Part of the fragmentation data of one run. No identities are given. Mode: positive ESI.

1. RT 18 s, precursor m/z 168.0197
61.0113 23
62.0191 11
62.9905 65
78.0138 100
79.0215 37
80.0095 8
99.0111 8
108.0164 66
114.9860 15
123.9912 17
129.0125 11
131.0068 8
134.9196 8
134.9559 45
138.0179 35
144.9876 24
150.9509 40
152.9664 20

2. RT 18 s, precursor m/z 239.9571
61.0113 84
62.0191 100
79.0215 11
84.9600 10
92.0101 6
109.0140 73
158.1530 5
162.9511 44
162.9730 6
163.9590 12
170.0945 5
179.9538 96
180.9616 12
180.9838 8
181.9699 7
192.9702 5
209.9462 11
239.9577 19

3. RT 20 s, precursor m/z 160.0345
65.9941 5
79.0216 79
80.0208 22
80.0250 64
81.0173 100
82.0206 64

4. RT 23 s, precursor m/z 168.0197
61.0112 25
62.0190 9
62.9905 65
78.0137 100
79.0215 37
80.0095 7
99.0112 5
108.0163 40
114.9859 18
123.9912 12
129.0124 8
131.0067 6
134.9559 44
138.0179 24
144.9876 22
145.9854 6
150.9508 43
152.9664 25

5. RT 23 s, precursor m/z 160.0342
63.9983 4
65.9940 5
79.0216 74
80.0208 22
80.0250 62
81.0173 100
82.0206 64

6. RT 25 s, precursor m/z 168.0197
61.0112 21
62.0191 11
62.9905 64
78.0137 100
79.0215 32
80.0095 6
99.0112 6
108.0163 40
114.9859 16
123.9911 13
129.0126 7
134.9197 6
134.9558 42
138.0179 19
144.9875 19
145.9854 5
150.9508 43
152.9664 24

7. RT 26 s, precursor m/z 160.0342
65.9941 4
79.0216 73
80.0208 20
80.0249 65
81.0174 100
82.0206 64

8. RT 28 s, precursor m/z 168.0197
61.0112 22
62.0191 11
62.9905 63
78.0137 100
79.0215 35
80.0095 6
99.0111 5
108.0163 33
114.9859 15
123.9912 15
129.0126 6
134.9195 6
134.9558 47
138.0179 16
144.9875 18
145.9858 5
150.9508 41
152.9663 23

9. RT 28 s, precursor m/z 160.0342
63.9983 4
65.9940 4
79.0216 77
80.0208 20
80.0250 65
81.0173 100
82.0206 64

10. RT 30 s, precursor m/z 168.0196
61.0114 22
62.0192 11
62.9907 66
78.0140 100
79.0218 36
80.0097 7
90.9480 5
108.0166 34
114.9862 18
123.9916 13
129.0131 6
134.9200 6
134.9562 45
138.0182 17
144.9880 22
145.9858 6
150.9512 40
152.9668 25

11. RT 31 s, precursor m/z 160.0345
65.9942 4
79.0218 74
80.0210 22
80.0252 63
81.0176 100
82.0209 67

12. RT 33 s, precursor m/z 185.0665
61.0113 4
62.0192 10
62.9906 10
65.0063 70
78.0139 27
79.0218 29
107.0527 100
114.9863 7
124.9915 16
145.9877 12
152.9515 5
153.9594 15
154.9936 7
168.9621 5
170.9619 5

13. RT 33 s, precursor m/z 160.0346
65.9943 4
79.0218 76
80.0210 21
80.0252 64
81.0175 100
82.0208 66

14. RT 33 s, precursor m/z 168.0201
61.0114 22
62.0192 11
62.9906 65
64.9865 5
78.0139 100
79.0217 38
80.0098 7
99.0114 6
108.0166 33
114.9861 18
123.9915 16
129.0130 6
134.9199 5
134.9561 45
138.0182 19
144.9879 24
150.9511 44
152.9667 23

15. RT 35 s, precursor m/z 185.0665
65.0063 28
78.0139 6
79.0218 12
107.0527 100
124.9911 4

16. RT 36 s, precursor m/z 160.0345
65.9942 4
79.0218 80
80.0210 20
80.0251 66
81.0175 100
82.0208 64

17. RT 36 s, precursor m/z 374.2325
124.0621 5
157.9093 6
163.8284 5
177.8643 6
195.8752 12
213.8861 14
225.8857 63
243.8969 7
313.8837 34
314.8871 6
356.2213 11
374.2332 100

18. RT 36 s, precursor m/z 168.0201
61.0114 23
62.0192 10
62.9906 69
72.9377 5
78.0139 100
79.0217 40
80.0098 7
90.9482 5
108.0166 33
114.9862 17
123.9915 11
129.0127 6
134.9200 7
134.9562 46
138.0183 19
144.9880 24
150.9512 40
152.9668 23

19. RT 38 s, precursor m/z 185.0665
62.0192 7
62.9906 7
65.0063 33
78.0140 17
79.0218 22
107.0527 100
124.9915 14
145.9872 7
153.9592 10
154.9935 6

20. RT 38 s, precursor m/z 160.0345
63.9985 4
65.9942 5
79.0218 74
80.0210 19
80.0252 63
81.0176 100
82.0208 64

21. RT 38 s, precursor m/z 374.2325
67.0403 5
75.0166 4
177.8644 5
195.8752 9
206.1869 5
213.8862 8
225.8858 65
296.8777 5
313.8852 43
314.8833 8
356.2209 26
374.2330 100

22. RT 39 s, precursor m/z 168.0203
61.0114 23
62.0192 11
62.9906 64
78.0139 100
79.0217 35
80.0098 7
99.0113 6
108.0166 32
114.9862 18
123.9915 13
129.0129 5
134.9200 5
134.9562 48
138.0182 17
144.9880 19
145.9857 6
150.9512 41
152.9667 25

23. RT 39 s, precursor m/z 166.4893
61.0114 23
62.0193 23
62.9907 66
78.0140 100
79.0218 54
113.9886 11
114.9862 19
120.0807 17
122.9939 10
123.9914 11
132.9609 24
134.9564 16
143.9905 15
145.9863 11
148.9557 26
150.9509 19
150.9716 15
153.9592 8

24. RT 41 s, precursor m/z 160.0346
65.9942 5
79.0218 73
80.0210 20
80.0251 63
81.0175 100
82.0208 64

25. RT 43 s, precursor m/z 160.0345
63.9985 4
65.9943 4
79.0218 72
80.0211 19
80.0252 64
81.0176 100
82.0209 62

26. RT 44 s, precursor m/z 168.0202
61.0114 25
62.0192 11
62.9907 69
78.0140 100
79.0218 40
80.0097 7
99.0115 9
108.0167 39
114.9863 17
123.9915 15
129.0130 6
134.9200 6
134.9563 44
138.0183 22
144.9880 21
145.9861 6
150.9512 43
152.9668 24

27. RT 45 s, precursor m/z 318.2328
84.9602 63
102.9704 5
162.9737 70
180.9843 100
198.9949 11
240.9877 41
318.2340 49

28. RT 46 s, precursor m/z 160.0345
65.9943 4
79.0218 76
80.0210 22
80.0252 66
81.0175 100
82.0208 68

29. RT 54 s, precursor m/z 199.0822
57.0707 37
65.0063 19
79.0218 4
121.0682 100

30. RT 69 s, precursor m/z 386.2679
84.9599 7
92.0098 4
102.9972 4
136.9562 4
192.9101 11
202.8940 4
220.9048 8
248.8999 26
266.9107 12
304.8383 4
308.9030 16
386.2700 100

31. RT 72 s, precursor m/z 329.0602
98.9840 45
109.8833 17
130.8771 17
202.1556 16
240.9937 17
253.0611 49
329.0578 100

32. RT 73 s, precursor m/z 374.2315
56.9319 4
225.8857 20
236.9212 7
313.8822 11
356.2213 7
362.1595 5
374.2309 100

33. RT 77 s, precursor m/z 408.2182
92.0100 8
136.0249 5
160.9565 5
330.2060 100
390.2263 16

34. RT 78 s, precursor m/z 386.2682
58.0546 5
84.9599 12
149.9773 5
172.0961 5
174.8995 11
192.9102 14
220.9050 12
248.9000 26
266.9108 19
308.9025 14
386.2699 100

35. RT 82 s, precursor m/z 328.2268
64.8951 5
81.0521 6
98.9842 13
137.9854 6
208.9812 6
209.9586 7
247.9576 6
284.2689 6
328.2266 100

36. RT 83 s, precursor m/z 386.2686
53.9565 3
56.0141 3
117.9085 4
117.9355 4
174.9000 5
192.9109 7
248.9009 18
266.9116 11
308.9035 8
321.7791 4
371.2165 4
386.2692 100

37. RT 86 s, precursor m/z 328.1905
87.9604 2
90.8684 2
92.0103 2
98.9835 3
117.9818 2
211.9600 2
253.0607 4
325.2551 2
328.1900 100

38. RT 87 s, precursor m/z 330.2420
138.0674 1
163.1366 1
174.0869 1
253.0611 2
254.0633 5
255.0575 2
311.6787 2
330.2420 100

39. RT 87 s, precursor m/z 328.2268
69.9257 1
92.0101 2
98.9837 2
103.9631 1
134.0206 3
180.1216 1
210.0188 3
253.0613 30
328.2261 100

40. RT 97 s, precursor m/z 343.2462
68.9299 5
160.9067 5
343.2460 100

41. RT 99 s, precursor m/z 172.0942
89.9400 20
90.9482 4
92.0048 7
94.0322 29
107.9502 9
113.8931 4
122.0186 10
125.9606 14
128.9503 6
130.9660 26
148.9765 59
150.0142 9
172.0939 100

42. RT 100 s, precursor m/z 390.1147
103.0212 10
118.0318 14
120.0474 14
146.0261 4
158.0273 7
160.0421 4
186.0579 34
201.0686 18
203.0844 29
243.0797 14
271.0735 7
344.2212 100
345.2244 62

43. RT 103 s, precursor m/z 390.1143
103.0214 12
120.0475 19
158.0267 12
201.0688 31
243.0791 20
271.0742 15
344.2213 100
345.2245 64

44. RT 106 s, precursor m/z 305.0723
51.0730 5
60.0449 4
140.8269 5
171.0320 9
189.0426 8
209.0482 9
227.0061 6
227.0582 34
245.0687 100
263.0799 58
294.2551 7
305.0721 21

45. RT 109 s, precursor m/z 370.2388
53.9690 1
60.9868 1
84.0448 3
84.9604 3
100.0197 2
158.9282 3
186.9228 4
214.9180 4
232.9280 16
250.9384 11
292.9325 6
370.2383 100

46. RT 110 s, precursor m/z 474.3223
62.0558 6
92.0036 11
328.2233 11
393.7612 8
457.0080 7
474.3207 100

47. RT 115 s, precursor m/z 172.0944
71.9298 4
84.9600 6
89.9401 22
94.0323 21
107.9504 12
122.0191 6
125.9606 12
128.9511 4
130.9667 25
148.9771 70
150.0143 9
172.0943 100

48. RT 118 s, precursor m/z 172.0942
54.9740 3
71.9297 6
89.0719 4
89.9401 20
94.0323 26
107.9505 18
125.9610 13
130.9663 26
148.9768 73
150.0143 12
172.0941 100

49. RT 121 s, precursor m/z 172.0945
60.0837 5
84.9605 5
89.9405 20
92.0043 7
94.0328 29
107.9508 17
122.0191 7
125.9612 16
130.9668 31
132.0038 8
148.9774 99
150.0142 21
172.0945 100

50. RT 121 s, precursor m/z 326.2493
59.0499 15
84.9604 5
98.9845 15
117.0904 5
148.0044 6
220.9061 7
230.9031 6
237.9093 6
265.9058 7
326.2490 100

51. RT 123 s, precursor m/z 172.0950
64.0440 4
84.9604 5
89.9405 22
94.0327 27
107.9508 18
122.0196 5
125.9618 9
128.9514 6
129.8540 4
130.9666 26
148.9774 63
150.0146 15
172.0949 100

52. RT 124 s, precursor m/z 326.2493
61.9405 4
84.9600 6
92.0106 6
98.9844 15
101.0033 5
180.9036 5
219.8980 6
220.9051 7
326.2480 100

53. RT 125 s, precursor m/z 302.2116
55.9350 7
62.0191 99
71.9299 11
72.9376 5
87.9067 5
90.9480 4
105.9171 4
118.9246 5
151.9586 7
161.9431 11
178.9449 4
179.9535 14
223.9433 100
224.9452 5
241.9538 15
302.2112 28

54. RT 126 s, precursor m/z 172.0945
71.9297 5
84.9602 4
89.9400 16
94.0324 18
107.9504 12
120.0292 4
122.0184 6
125.9610 14
130.9663 24
148.9769 66
150.0140 13
172.0941 100

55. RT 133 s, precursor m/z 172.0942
84.9598 6
89.9400 23
94.0321 22
99.0030 4
107.9503 14
122.0044 5
122.0185 8
125.9611 14
128.9500 4
130.9660 27
148.9767 78
149.9607 5
150.0139 15
172.0940 100

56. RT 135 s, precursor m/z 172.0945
63.8924 4
71.9297 7
72.9377 5
84.9598 6
89.9402 24
92.0043 5
94.0320 22
107.9504 20
122.0189 10
125.9606 14
130.9664 41
148.9769 83
150.0142 17
172.0941 100

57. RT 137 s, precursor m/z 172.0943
71.9298 6
72.9377 5
84.9601 5
89.9402 20
94.0323 15
107.9504 15
122.0191 11
125.9609 12
130.9662 28
148.9770 71
150.0139 10
165.1051 3
172.0942 100

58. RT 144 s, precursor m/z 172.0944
71.9301 8
72.9376 8
84.9600 6
89.9402 21
94.0323 28
99.0032 5
107.9504 23
122.0191 14
125.9608 15
130.9662 37
132.0040 5
146.9616 5
147.9130 4
148.9769 90
150.0139 15
163.0384 7
172.0943 100

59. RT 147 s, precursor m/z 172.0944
66.9086 3
71.9298 6
78.0441 3
84.9602 5
89.9399 24
92.0109 6
94.0322 19
99.0033 3
107.9502 14
122.0189 9
125.9608 11
130.9662 25
148.9768 69
150.0141 15
172.0941 100

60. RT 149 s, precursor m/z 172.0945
71.9301 4
72.9376 6
84.9600 7
89.1033 3
89.9402 20
92.0041 4
94.0324 26
107.9505 14
122.0194 12
125.9607 13
130.9662 30
139.0592 3
148.9769 67
150.0139 19
172.0942 100

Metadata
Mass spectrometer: LTQ Orbitrap
Study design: A set of pure natural compounds isolated from various plant species by a company, run as standards for MS/MS spectral library building. No experimental comparison is designed.
Preparation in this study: Pure compounds analysed by LC-MS/MS on an LTQ Orbitrap in positive ion mode.
This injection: material: pure plant-isolated natural compound; run type: standard; method: LTQ Orbitrap, positive mode
Title: MSMS-Chooser-[PF078-Stds-01]
Tags: Natural produtcs, Plant isolated compounds, Pure compounds
